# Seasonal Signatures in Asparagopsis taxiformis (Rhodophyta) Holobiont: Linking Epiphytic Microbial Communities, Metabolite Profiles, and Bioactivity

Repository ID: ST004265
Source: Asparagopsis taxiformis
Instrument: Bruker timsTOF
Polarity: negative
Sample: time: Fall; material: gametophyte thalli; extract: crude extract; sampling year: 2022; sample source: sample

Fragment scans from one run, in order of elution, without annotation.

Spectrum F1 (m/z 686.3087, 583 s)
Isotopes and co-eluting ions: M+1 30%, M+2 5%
mz:312.2928 ab:98; mz:313.2936 ab:24; mz:476.2765 ab:24; mz:641.5728 ab:100; mz:642.5814 ab:32

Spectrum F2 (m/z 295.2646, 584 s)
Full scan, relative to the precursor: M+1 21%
mz:277.2549 ab:4; mz:295.2646 ab:100

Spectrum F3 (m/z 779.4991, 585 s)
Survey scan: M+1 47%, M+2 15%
mz:126.9049 ab:40; mz:779.4996 ab:100

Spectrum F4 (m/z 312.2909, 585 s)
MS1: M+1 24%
mz:126.9059 ab:100

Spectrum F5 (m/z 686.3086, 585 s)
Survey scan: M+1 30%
mz:126.9053 ab:67; mz:312.2921 ab:66; mz:641.5654 ab:100

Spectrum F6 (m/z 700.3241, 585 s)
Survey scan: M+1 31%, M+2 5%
mz:126.9056 ab:8; mz:264.9904 ab:7; mz:305.0018 ab:14; mz:312.2915 ab:100; mz:313.2930 ab:14; mz:325.0116 ab:6; mz:369.3011 ab:9; mz:436.2657 ab:7; mz:437.2657 ab:4; mz:456.2662 ab:13; mz:476.2756 ab:16; mz:477.2856 ab:8; mz:496.2806 ab:10; mz:497.2776 ab:4; mz:516.2682 ab:4; mz:516.2863 ab:20; mz:517.2897 ab:4; mz:540.2735 ab:11; mz:641.5439 ab:5; mz:641.5780 ab:39; mz:642.5494 ab:4; mz:642.5785 ab:18

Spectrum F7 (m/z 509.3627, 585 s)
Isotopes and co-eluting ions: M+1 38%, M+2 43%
mz:255.2364 ab:100

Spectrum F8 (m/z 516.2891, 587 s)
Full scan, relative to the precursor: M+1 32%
mz:473.3881 ab:100

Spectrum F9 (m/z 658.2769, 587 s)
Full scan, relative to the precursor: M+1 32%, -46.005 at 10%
mz:126.9046 ab:100; mz:284.2663 ab:42

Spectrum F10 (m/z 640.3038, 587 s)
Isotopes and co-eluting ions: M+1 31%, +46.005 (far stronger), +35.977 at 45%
mz:126.9066 ab:35; mz:161.1025 ab:100; mz:312.2935 ab:42

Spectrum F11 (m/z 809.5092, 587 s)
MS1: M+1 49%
mz:126.9050 ab:63; mz:215.0862 ab:23; mz:329.2898 ab:45; mz:809.5099 ab:100

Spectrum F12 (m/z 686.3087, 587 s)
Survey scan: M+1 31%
mz:126.9053 ab:74; mz:312.2924 ab:100; mz:313.2955 ab:49; mz:402.2807 ab:16; mz:476.2747 ab:20; mz:476.3303 ab:17; mz:496.2795 ab:17; mz:516.2979 ab:20; mz:641.5762 ab:66; mz:642.5760 ab:14

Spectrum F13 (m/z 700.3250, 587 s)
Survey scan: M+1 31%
mz:126.9047 ab:6; mz:251.0119 ab:3; mz:264.9875 ab:3; mz:284.9983 ab:6; mz:305.0020 ab:7; mz:312.2913 ab:100; mz:313.2955 ab:19; mz:343.0127 ab:3; mz:426.2823 ab:4; mz:436.2585 ab:4; mz:456.2706 ab:17; mz:457.2753 ab:4; mz:476.2790 ab:13; mz:477.2834 ab:3; mz:496.2816 ab:8; mz:497.2868 ab:4; mz:516.2889 ab:9; mz:517.2771 ab:3; mz:517.2927 ab:2; mz:641.5742 ab:24; mz:642.5508 ab:3; mz:642.5760 ab:11

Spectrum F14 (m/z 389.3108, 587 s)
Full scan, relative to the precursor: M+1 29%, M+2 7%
mz:295.2641 ab:41; mz:329.2931 ab:100

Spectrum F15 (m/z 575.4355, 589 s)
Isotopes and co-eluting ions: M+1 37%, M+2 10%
mz:241.2182 ab:86; mz:242.2205 ab:14; mz:333.2122 ab:18; mz:334.2117 ab:6; mz:509.2577 ab:2; mz:509.2728 ab:3; mz:575.4354 ab:100

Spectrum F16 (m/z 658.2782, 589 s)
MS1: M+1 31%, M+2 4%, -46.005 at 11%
mz:126.9054 ab:100; mz:284.2625 ab:25; mz:312.2916 ab:33

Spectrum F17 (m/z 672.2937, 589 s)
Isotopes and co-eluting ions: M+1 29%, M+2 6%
mz:126.9049 ab:48; mz:264.9904 ab:15; mz:284.2583 ab:100; mz:285.2659 ab:17; mz:305.0009 ab:17; mz:448.2536 ab:16

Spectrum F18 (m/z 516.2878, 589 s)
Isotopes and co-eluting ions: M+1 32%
mz:476.2739 ab:100

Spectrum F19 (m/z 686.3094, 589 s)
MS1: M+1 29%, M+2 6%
mz:126.9054 ab:50; mz:312.2944 ab:63; mz:476.2757 ab:20; mz:491.6574 ab:24; mz:496.2794 ab:18; mz:516.2861 ab:17; mz:516.2919 ab:18; mz:641.5740 ab:100; mz:642.5774 ab:21

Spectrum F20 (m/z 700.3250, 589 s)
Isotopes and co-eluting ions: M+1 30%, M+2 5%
mz:126.9028 ab:4; mz:284.9991 ab:3; mz:305.0043 ab:14; mz:312.2916 ab:100; mz:313.2949 ab:19; mz:314.2964 ab:5; mz:456.2702 ab:8; mz:457.2744 ab:3; mz:476.2785 ab:15; mz:477.2781 ab:3; mz:496.2812 ab:19; mz:497.2855 ab:4; mz:516.2902 ab:17; mz:517.2872 ab:4; mz:517.2932 ab:4; mz:536.2941 ab:3; mz:540.2670 ab:5; mz:641.5750 ab:40; mz:642.5517 ab:5; mz:642.5771 ab:16; mz:653.3611 ab:3

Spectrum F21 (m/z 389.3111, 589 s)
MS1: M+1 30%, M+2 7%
mz:202.0919 ab:42; mz:329.2877 ab:100; mz:330.2889 ab:53

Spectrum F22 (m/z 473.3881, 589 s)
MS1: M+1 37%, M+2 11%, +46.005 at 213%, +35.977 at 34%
mz:219.0900 ab:13; mz:387.2769 ab:13; mz:457.3486 ab:12; mz:473.3865 ab:100

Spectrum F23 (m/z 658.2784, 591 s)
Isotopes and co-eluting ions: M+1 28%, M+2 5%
mz:126.9062 ab:100; mz:284.2628 ab:76; mz:611.3253 ab:25

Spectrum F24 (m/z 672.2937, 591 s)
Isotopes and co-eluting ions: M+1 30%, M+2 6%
mz:126.9042 ab:20; mz:264.9939 ab:23; mz:282.2801 ab:15; mz:284.2596 ab:100; mz:285.2657 ab:16; mz:448.2429 ab:15; mz:489.2637 ab:13; mz:502.7068 ab:13; mz:512.2449 ab:13; mz:612.3368 ab:16

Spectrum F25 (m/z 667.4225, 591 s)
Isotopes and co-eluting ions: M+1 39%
mz:126.9053 ab:50; mz:256.2361 ab:24; mz:364.3764 ab:24; mz:619.4803 ab:33; mz:620.4816 ab:35; mz:621.4897 ab:21; mz:667.4269 ab:100

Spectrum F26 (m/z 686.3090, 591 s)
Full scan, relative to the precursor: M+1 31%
mz:126.9048 ab:48; mz:312.2902 ab:100; mz:313.2878 ab:29; mz:313.2969 ab:22; mz:496.2820 ab:27; mz:641.5722 ab:61; mz:642.5774 ab:39

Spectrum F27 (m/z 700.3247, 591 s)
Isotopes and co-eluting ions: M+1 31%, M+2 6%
mz:126.9050 ab:3; mz:284.9987 ab:5; mz:305.0100 ab:2; mz:312.2701 ab:3; mz:312.2911 ab:100; mz:313.2966 ab:25; mz:314.1949 ab:3; mz:436.2608 ab:4; mz:456.2725 ab:8; mz:457.2785 ab:4; mz:476.2760 ab:17; mz:496.2753 ab:5; mz:496.2874 ab:5; mz:497.2861 ab:5; mz:516.2894 ab:11; mz:517.2895 ab:3; mz:540.2715 ab:3; mz:641.5728 ab:34; mz:642.5728 ab:12

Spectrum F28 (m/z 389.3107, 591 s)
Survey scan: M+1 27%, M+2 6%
mz:329.2875 ab:100

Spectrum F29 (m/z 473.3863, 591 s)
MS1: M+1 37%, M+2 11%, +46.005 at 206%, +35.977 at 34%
mz:387.2791 ab:13; mz:457.3536 ab:22; mz:473.3881 ab:100

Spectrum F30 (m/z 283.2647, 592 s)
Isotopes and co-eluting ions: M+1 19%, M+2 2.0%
mz:221.0689 ab:1; mz:283.2649 ab:100

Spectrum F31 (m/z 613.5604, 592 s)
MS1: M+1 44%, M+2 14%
mz:283.2647 ab:100; mz:284.2675 ab:15; mz:534.3543 ab:2

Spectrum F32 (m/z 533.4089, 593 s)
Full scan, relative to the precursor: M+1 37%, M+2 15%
mz:126.9046 ab:9; mz:219.0900 ab:2; mz:458.3536 ab:2; mz:473.3858 ab:100; mz:474.3879 ab:38; mz:475.3850 ab:8

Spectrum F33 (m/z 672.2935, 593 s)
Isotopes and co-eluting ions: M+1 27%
mz:126.9042 ab:51; mz:282.2813 ab:22; mz:284.2614 ab:100; mz:428.2408 ab:38; mz:448.2452 ab:31; mz:468.2485 ab:42; mz:488.2569 ab:20

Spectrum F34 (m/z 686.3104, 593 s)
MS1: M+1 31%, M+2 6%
mz:126.9072 ab:35; mz:283.2629 ab:36; mz:312.2912 ab:100; mz:426.2743 ab:21; mz:476.2806 ab:37; mz:496.2796 ab:31; mz:502.3528 ab:21; mz:641.5488 ab:45; mz:641.5760 ab:85

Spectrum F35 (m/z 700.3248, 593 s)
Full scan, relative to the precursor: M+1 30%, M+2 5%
mz:126.9040 ab:7; mz:264.9879 ab:3; mz:305.0059 ab:3; mz:312.2906 ab:100; mz:313.2952 ab:21; mz:426.2772 ab:3; mz:436.2552 ab:4; mz:456.2686 ab:18; mz:457.2681 ab:4; mz:476.2745 ab:12; mz:477.2792 ab:4; mz:496.2852 ab:16; mz:497.2756 ab:9; mz:516.2858 ab:6; mz:517.2955 ab:6; mz:560.2823 ab:3; mz:641.0341 ab:4; mz:641.5723 ab:33; mz:642.5757 ab:26

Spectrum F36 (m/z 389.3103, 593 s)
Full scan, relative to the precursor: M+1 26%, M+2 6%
mz:329.2881 ab:100

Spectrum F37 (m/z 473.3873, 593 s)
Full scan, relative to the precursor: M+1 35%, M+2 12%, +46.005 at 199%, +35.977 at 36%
mz:473.3855 ab:100

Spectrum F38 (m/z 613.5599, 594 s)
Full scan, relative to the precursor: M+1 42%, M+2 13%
mz:283.2640 ab:100; mz:284.2684 ab:17; mz:285.2701 ab:2

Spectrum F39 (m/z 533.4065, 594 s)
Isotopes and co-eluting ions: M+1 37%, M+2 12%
mz:126.9057 ab:10; mz:472.7018 ab:2; mz:473.3849 ab:100; mz:474.3876 ab:44; mz:475.3842 ab:8; mz:489.3800 ab:2

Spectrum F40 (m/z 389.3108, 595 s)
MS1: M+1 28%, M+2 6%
mz:329.2895 ab:100; mz:330.2878 ab:98
